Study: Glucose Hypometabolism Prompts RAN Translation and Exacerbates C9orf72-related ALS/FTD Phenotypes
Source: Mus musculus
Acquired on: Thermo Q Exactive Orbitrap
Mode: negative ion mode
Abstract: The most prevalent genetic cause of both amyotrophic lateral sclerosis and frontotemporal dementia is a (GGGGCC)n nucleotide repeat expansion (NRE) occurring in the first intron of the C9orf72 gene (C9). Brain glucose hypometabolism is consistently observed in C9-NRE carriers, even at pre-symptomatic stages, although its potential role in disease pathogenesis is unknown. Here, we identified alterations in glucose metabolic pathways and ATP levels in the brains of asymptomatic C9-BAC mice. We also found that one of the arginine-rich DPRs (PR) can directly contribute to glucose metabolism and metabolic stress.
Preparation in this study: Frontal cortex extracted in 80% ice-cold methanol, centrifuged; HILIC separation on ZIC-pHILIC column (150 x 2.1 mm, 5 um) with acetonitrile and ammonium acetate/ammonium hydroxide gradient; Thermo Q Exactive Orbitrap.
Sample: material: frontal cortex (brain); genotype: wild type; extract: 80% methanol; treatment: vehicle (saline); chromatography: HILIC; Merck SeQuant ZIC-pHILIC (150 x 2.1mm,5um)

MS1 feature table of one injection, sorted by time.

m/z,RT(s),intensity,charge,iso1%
172.061,566,2.3e4,-,-
292.031,566,2.2e4,-,-
305.995,566,1.8e4,-,-
324.057,567,1.2e5,-,-
171.006,567,8.6e4,-,-
318.096,567,8.3e4,-,-
540.216,567,6.9e4,-,-
294.069,567,6.8e4,-,-
316.097,567,6.7e4,-,-
316.101,567,6.0e4,-,-
302.052,567,4.2e4,-,-
286.069,567,3.8e4,-,-
119.030,567,3.1e4,-,-
257.176,567,2.8e4,-,-
119.001,567,2.4e4,-,-
319.091,567,2.3e4,-,-
96.987,567,1.8e4,-,-
302.101,568,2.3e5,1,13
431.141,568,4.9e4,-,-
79.031,568,2.4e4,-,-
126.056,568,2.3e4,-,-
292.072,569,1.9e5,-,-
306.047,569,7.6e4,-,-
644.267,569,7.2e4,1,30
89.046,569,7.0e4,-,-
775.336,569,6.5e4,1,39
157.006,569,5.0e4,-,-
671.286,569,3.5e4,-,-
215.039,569,3.1e4,-,-
181.062,569,2.2e4,-,-
155.082,569,1.8e4,-,-
114.936,571,1.5e5,-,-
237.124,571,7.9e4,-,-
346.127,571,5.5e4,-,-
338.120,571,4.5e4,-,-
179.035,571,4.4e4,-,-
413.131,571,4.3e4,-,-
182.046,571,2.9e4,-,-
649.303,572,2.6e5,1,24
130.101,572,2.3e5,-,-
